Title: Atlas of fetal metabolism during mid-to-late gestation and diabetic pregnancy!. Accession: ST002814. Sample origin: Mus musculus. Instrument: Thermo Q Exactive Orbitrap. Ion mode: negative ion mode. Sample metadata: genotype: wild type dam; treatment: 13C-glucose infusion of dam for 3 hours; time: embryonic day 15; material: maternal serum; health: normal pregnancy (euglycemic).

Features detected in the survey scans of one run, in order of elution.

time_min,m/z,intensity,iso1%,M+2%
2.66,117.040,2.5e4,-,-
2.66,257.077,2.3e4,-,-
2.66,191.091,2.1e4,-,-
2.71,176.037,4.2e5,-,-
2.71,188.070,2.0e5,-,-
2.71,144.065,1.8e5,-,-
2.71,361.044,1.2e5,-,-
2.71,99.007,8.4e4,-,-
2.71,426.284,7.8e4,-,-
2.71,173.044,4.4e4,-,-
2.71,174.021,4.1e4,-,-
2.71,328.121,2.9e4,-,-
2.71,219.086,2.7e4,-,-
2.71,126.054,2.5e4,-,-
2.71,393.190,2.0e4,-,-
2.71,165.039,1.9e4,-,-
2.76,263.058,2.1e5,-,-
2.76,146.026,1.7e5,-,-
2.76,134.045,8.1e4,-,-
2.76,248.078,5.7e4,-,-
2.76,93.016,3.5e4,-,-
2.76,184.893,3.2e4,-,-
2.76,275.094,2.8e4,-,-
2.76,195.041,2.3e4,-,-
2.76,233.102,2.3e4,-,-
2.76,329.099,2.2e4,-,-
2.81,142.049,2.1e5,-,-
2.81,242.981,1.8e5,-,-
2.81,138.054,4.7e4,-,-
2.81,211.036,4.7e4,-,-
2.81,199.017,3.9e4,-,-
2.81,194.011,2.7e4,-,-
2.81,152.984,2.5e4,-,-
2.81,138.986,2.4e4,-,-
2.86,231.076,2.1e5,16,-
2.86,144.011,1.2e5,-,-
2.86,113.034,1.0e5,-,-
2.86,367.080,9.5e4,-,-
2.86,100.021,9.1e4,-,-
2.86,229.118,8.4e4,-,-
2.86,224.031,7.7e4,-,-
2.86,96.958,6.3e4,-,-
2.86,413.137,5.7e4,-,-
2.86,174.054,4.4e4,-,-
2.86,191.081,4.2e4,-,-
2.86,160.990,3.2e4,-,-
2.86,264.024,2.9e4,-,-
2.86,193.060,2.7e4,-,-
2.86,290.028,2.5e4,-,-
2.86,164.982,2.5e4,-,-
2.86,339.216,2.5e4,-,-
2.86,140.976,2.4e4,-,-
2.86,326.105,2.0e4,-,-
2.86,165.030,1.8e4,-,-
2.86,87.052,1.7e4,-,-
2.91,85.028,4.4e5,5,-
2.91,188.091,1.6e5,15,-
2.91,177.021,1.1e5,-,-
2.91,188.001,1.1e5,-,-
2.91,186.075,5.7e4,-,-
2.91,137.034,5.6e4,-,-
2.91,298.955,4.8e4,-,-
2.91,275.048,3.4e4,-,-
2.91,348.128,2.6e4,-,-
2.91,151.005,2.5e4,-,-
2.91,336.078,2.5e4,-,-
2.91,272.017,2.1e4,-,-
2.91,277.118,1.9e4,-,-
2.96,199.060,2.2e5,-,-
2.96,155.070,2.0e5,-,-
2.96,154.062,1.3e5,-,-
2.96,119.070,1.2e5,-,-
2.96,122.966,7.5e4,-,-
2.96,283.081,5.5e4,-,-
2.96,169.016,5.5e4,-,-
2.96,188.938,3.9e4,-,-
2.96,284.087,3.8e4,-,-
2.96,97.064,2.9e4,-,-
2.96,215.046,2.2e4,-,-
2.96,204.912,1.9e4,-,-
3.02,353.064,8.6e4,-,-
3.02,151.015,4.8e4,-,-
3.02,210.043,2.7e4,-,-
3.02,430.123,2.4e4,-,-
3.02,401.064,2.0e4,-,-
3.02,470.006,1.7e4,-,-
3.07,227.066,1.4e5,15,-
3.07,255.087,4.9e4,-,-
3.07,152.045,4.2e4,-,-
3.07,290.062,3.2e4,-,-
3.07,111.007,2.1e4,-,-
3.07,248.113,2.1e4,-,-
3.12,133.990,4.5e5,-,-
3.12,197.962,5.0e4,-,-
3.12,445.076,4.5e4,-,-
3.12,203.990,4.1e4,-,-
3.12,153.031,4.0e4,-,-
3.12,172.060,4.0e4,-,-
3.12,192.032,2.4e4,-,-
3.12,135.986,1.9e4,-,-
3.17,227.996,1.7e5,-,-
3.17,233.011,8.4e4,-,-
3.17,204.096,7.5e4,-,-
3.17,204.054,5.8e4,-,-
3.17,103.049,5.8e4,-,-
3.17,167.044,5.8e4,-,-
3.17,252.086,5.2e4,-,-
3.17,149.045,3.2e4,-,-
3.17,182.946,3.2e4,-,-
3.17,353.195,3.0e4,-,-
3.17,393.108,2.7e4,-,-
3.17,204.046,2.7e4,-,-
3.17,261.087,2.3e4,-,-
3.17,180.065,2.1e4,-,-
3.17,145.012,2.1e4,-,-
3.17,173.956,2.0e4,-,-
3.17,281.088,1.9e4,-,-
3.17,232.923,1.8e4,-,-
3.17,282.014,1.7e4,-,-
3.22,222.076,3.6e5,14,8
3.22,226.047,2.5e5,13,-
3.22,415.152,1.5e5,24,-
3.22,432.139,8.7e4,25,-
3.22,115.002,7.9e4,-,-
3.22,158.059,7.6e4,-,-
3.22,409.138,6.4e4,-,-
3.22,266.040,6.4e4,-,-
3.22,390.967,5.6e4,-,-
3.22,186.054,4.9e4,-,-
3.22,203.001,4.5e4,-,-
3.22,431.120,4.3e4,-,-
3.22,242.021,4.3e4,-,-
3.22,220.935,3.4e4,-,-
3.22,404.026,3.1e4,-,-
3.22,386.016,2.8e4,-,-
3.22,197.956,2.7e4,-,-
3.22,437.134,2.5e4,-,-
3.22,205.063,2.2e4,-,-
3.22,114.018,2.1e4,-,-
3.22,423.175,1.9e4,-,-
3.22,130.065,1.9e4,-,-
3.22,158.044,1.9e4,-,-
3.22,136.039,1.8e4,-,-
3.22,299.088,1.7e4,-,-
3.28,378.030,1.2e5,-,-
3.28,215.102,8.5e4,-,-
3.28,103.027,7.2e4,-,-
3.28,204.055,6.3e4,-,-
3.28,186.039,3.6e4,-,-
3.28,204.073,3.6e4,-,-
3.28,243.134,2.4e4,-,-
3.28,219.086,2.1e4,-,-
3.28,142.064,2.0e4,-,-
3.28,168.057,1.8e4,-,-
3.28,392.964,1.8e4,-,-
3.28,199.995,1.7e4,-,-
3.33,204.032,9.0e4,-,-
3.33,259.013,6.7e4,-,-
3.33,203.986,6.1e4,-,-
3.33,298.912,5.0e4,-,-
3.33,136.990,3.9e4,-,-
3.33,204.099,3.8e4,-,-
3.33,133.051,2.8e4,-,-
3.33,116.049,2.6e4,-,-
3.33,332.011,2.3e4,-,-
3.38,116.958,5.6e4,-,-
3.38,206.069,3.0e4,-,-
3.38,194.904,3.0e4,-,-
3.38,482.003,2.4e4,-,-
3.38,195.032,2.2e4,-,-
3.38,240.084,1.9e4,-,-
3.38,255.097,1.8e4,-,-
3.38,259.919,1.7e4,-,-
3.44,440.074,1.4e5,21,-
3.44,207.086,1.1e5,-,-
3.44,212.032,1.0e5,-,-
3.44,198.953,9.5e4,-,-
3.44,183.030,9.3e4,-,-
3.44,107.049,8.6e4,-,-
3.44,182.929,4.0e4,-,-
3.44,163.070,4.0e4,-,-
3.44,257.076,2.3e4,-,-
3.44,181.085,2.1e4,-,-
3.44,275.934,2.1e4,-,-
3.50,90.017,3.6e5,-,-
3.50,132.011,3.2e5,-,-
3.50,233.983,2.2e5,-,-
3.50,446.992,2.1e5,18,-
3.50,423.088,2.0e5,17,-
3.50,385.966,1.6e5,-,-
3.50,79.955,1.3e5,-,-
3.50,431.109,6.7e4,-,-
3.50,213.000,6.6e4,-,-
3.50,439.056,6.2e4,-,-
3.50,273.976,5.8e4,-,-
3.50,425.010,5.2e4,-,-
3.50,132.043,4.2e4,-,-
3.50,462.965,4.0e4,-,-
3.50,184.989,4.0e4,-,-
3.50,428.111,4.0e4,-,-
3.50,256.093,3.5e4,-,-
3.50,463.942,3.3e4,-,-
3.50,96.007,3.3e4,-,-
3.50,249.957,3.2e4,-,-
3.50,111.007,2.6e4,-,-
3.50,445.070,2.6e4,-,-
3.50,401.044,2.3e4,-,-
3.50,249.061,2.1e4,-,-
3.50,106.041,1.9e4,-,-
3.50,184.968,1.8e4,-,-
3.55,211.967,1.4e5,-,-
3.55,212.083,1.1e5,-,-
3.55,507.949,4.1e4,-,-
3.55,489.938,3.3e4,-,-
3.55,315.001,2.3e4,-,-
3.55,85.003,2.0e4,-,-
3.55,338.087,2.0e4,-,-
3.55,479.121,1.9e4,-,-
3.60,73.028,5.0e5,-,-
3.60,165.054,8.4e4,-,-
3.60,258.920,7.5e4,-,-
3.60,211.918,6.8e4,-,-
3.60,276.930,6.2e4,-,-
3.60,212.009,5.1e4,-,-
3.60,188.055,3.2e4,-,-
3.60,409.009,3.0e4,-,-
3.60,114.956,1.9e4,-,-
3.60,265.082,1.8e4,-,-
3.60,240.097,1.7e4,-,-
3.66,407.013,1.1e5,-,-
3.66,182.954,8.8e4,-,-
3.66,182.971,8.5e4,-,-
3.66,115.002,8.0e4,-,-
3.66,177.039,7.4e4,-,-
3.66,221.029,5.4e4,-,-
3.66,423.994,3.9e4,-,-
3.66,185.028,3.1e4,-,-
3.66,269.078,2.8e4,-,-
3.66,153.018,1.7e4,-,-
3.71,182.898,1.2e5,-,-
3.71,182.955,8.7e4,-,-
3.71,122.023,8.1e4,-,-
3.71,171.076,6.0e4,-,-
3.71,180.032,3.6e4,-,-
3.71,411.040,3.4e4,-,-
3.71,230.099,2.6e4,-,-
3.71,177.075,2.5e4,-,-
3.71,221.004,1.9e4,-,-
3.71,144.028,1.7e4,-,-
3.71,131.024,1.7e4,-,-
3.71,103.013,1.7e4,-,-
3.77,208.117,2.7e5,11,-
3.77,164.001,1.8e5,-,-
3.77,103.050,8.9e4,-,-
3.77,168.023,8.7e4,-,-
3.77,370.953,7.7e4,-,-
3.77,88.039,5.3e4,-,-
3.77,300.986,4.1e4,-,-
3.77,561.042,4.0e4,-,-
3.77,675.291,3.6e4,-,-
3.77,362.968,3.5e4,-,-
3.77,382.023,3.4e4,-,-
3.77,95.003,2.5e4,-,-
3.77,172.039,2.4e4,-,-
3.77,250.977,2.3e4,-,-
3.77,138.999,2.3e4,-,-
3.77,74.031,2.2e4,-,-
3.77,449.023,2.1e4,-,-
3.77,408.113,1.9e4,-,-
3.82,161.007,4.4e5,7,-
3.82,174.054,4.0e5,15,-
3.82,185.012,2.6e5,17,-
3.82,110.974,1.1e5,-,-
3.82,210.984,1.1e5,-,-
3.82,400.090,9.3e4,-,-
3.82,130.065,4.3e4,-,-
3.82,182.996,4.0e4,-,-
3.82,256.154,3.6e4,-,-
3.82,184.952,3.3e4,-,-
3.82,133.059,3.0e4,-,-
3.82,120.995,2.8e4,-,-
3.82,400.995,2.7e4,-,-
3.82,146.052,2.4e4,-,-
3.82,369.957,2.3e4,-,-
3.82,152.070,2.2e4,-,-
3.82,329.011,2.0e4,-,-
3.82,306.025,1.8e4,-,-
3.87,371.033,2.0e5,-,-
3.87,187.998,5.3e4,-,-
3.87,165.996,3.5e4,-,-
3.87,167.016,2.7e4,-,-
3.87,332.143,2.5e4,-,-
3.87,385.127,2.5e4,-,-
3.87,192.013,2.4e4,-,-
3.87,182.943,2.3e4,-,-
3.87,422.072,2.2e4,-,-
3.87,86.023,2.0e4,-,-
3.87,470.006,1.9e4,-,-
3.87,260.128,1.8e4,-,-
3.92,100.002,1.9e5,-,-
3.92,103.027,1.8e5,-,-
3.92,72.992,1.6e5,-,-
3.92,103.066,1.5e5,-,-
3.92,353.032,1.0e5,-,-
3.92,147.064,9.1e4,-,-
3.92,182.970,8.4e4,-,-
3.92,190.016,7.1e4,-,-
3.92,103.032,4.8e4,-,-
3.92,202.071,4.5e4,-,-
3.92,166.039,4.1e4,-,-
3.92,215.127,3.2e4,-,-
3.92,166.009,2.9e4,-,-
3.92,132.056,2.5e4,-,-
3.92,488.115,2.4e4,-,-
3.98,298.105,2.8e5,11,-
3.98,181.026,1.7e5,-,-
3.98,339.981,9.1e4,-,-
3.98,133.049,8.3e4,-,-
3.98,373.052,7.3e4,-,-
3.98,120.011,5.1e4,-,-
3.98,386.038,4.4e4,-,-
3.98,182.974,3.3e4,-,-
3.98,94.981,2.5e4,-,-
3.98,289.139,2.0e4,-,-
4.03,190.070,1.6e5,13,-
4.03,292.139,7.7e4,-,-
4.03,355.014,5.7e4,-,-
4.03,164.063,4.8e4,-,-
4.03,179.010,4.2e4,-,-
4.03,377.104,3.6e4,-,-
4.03,208.974,3.5e4,-,-
4.03,216.086,3.2e4,-,-
4.03,169.060,2.4e4,-,-
4.03,94.991,1.8e4,-,-
4.08,183.041,2.6e5,-,-
4.08,199.037,1.9e5,-,-
4.08,103.027,1.8e5,-,-
4.08,147.043,1.3e5,-,-
4.08,433.071,1.1e5,-,-
4.08,103.042,9.4e4,-,-
4.08,89.010,8.7e4,-,-
4.08,103.067,8.4e4,-,-
4.08,203.031,8.1e4,-,-
4.08,183.030,6.4e4,-,-
4.08,235.071,4.8e4,-,-
4.08,165.993,4.3e4,-,-
4.08,312.071,3.9e4,-,-
4.08,180.984,3.7e4,-,-
4.08,165.959,3.4e4,-,-
4.08,248.053,3.4e4,-,-
4.08,181.058,3.0e4,-,-
4.08,119.049,2.6e4,-,-
4.13,410.085,3.2e5,21,-
4.13,425.118,1.8e5,28,25
4.13,182.937,1.2e5,-,-
4.13,338.035,1.1e5,-,-
4.13,163.038,8.4e4,-,-
4.13,279.067,8.0e4,-,-
4.13,392.136,7.5e4,-,-
4.13,164.125,6.9e4,-,-
4.13,164.048,6.6e4,-,-
4.13,265.043,6.6e4,-,-
4.13,377.140,4.4e4,-,-
4.13,208.060,4.0e4,-,-
4.13,181.113,3.4e4,-,-
4.13,342.091,2.9e4,-,-
4.13,199.071,2.2e4,-,-
4.18,89.011,5.4e5,13,28
4.18,201.056,3.3e5,22,-
4.18,243.061,2.8e5,15,-
4.18,90.035,2.0e5,-,-
4.18,103.050,1.7e5,-,-
4.18,327.022,1.4e5,-,-
4.18,82.952,1.1e5,-,-
4.18,412.101,7.2e4,-,-
4.18,296.098,6.4e4,-,-
4.18,164.014,5.7e4,-,-
4.18,298.159,5.2e4,-,-
4.18,238.107,5.2e4,-,-
4.18,181.075,4.9e4,-,-
4.18,372.036,4.7e4,-,-
4.18,103.024,4.7e4,-,-
4.18,84.950,4.5e4,-,-
4.18,150.021,4.3e4,-,-
4.18,440.096,3.6e4,-,-
4.18,184.988,3.6e4,-,-
4.18,148.060,2.7e4,-,-
4.18,245.138,2.6e4,-,-
4.18,178.070,2.3e4,-,-
4.23,245.076,5.5e5,10,5
4.23,89.012,4.8e5,-,-
4.23,92.010,4.2e5,-,-
4.23,92.057,3.5e5,-,-
4.23,408.139,2.0e5,27,-
4.23,182.990,1.1e5,-,-
4.23,404.129,9.3e4,-,-
4.23,239.091,9.2e4,-,-
4.23,410.154,6.5e4,-,-
4.23,427.133,5.7e4,-,-
4.23,164.092,5.1e4,-,-
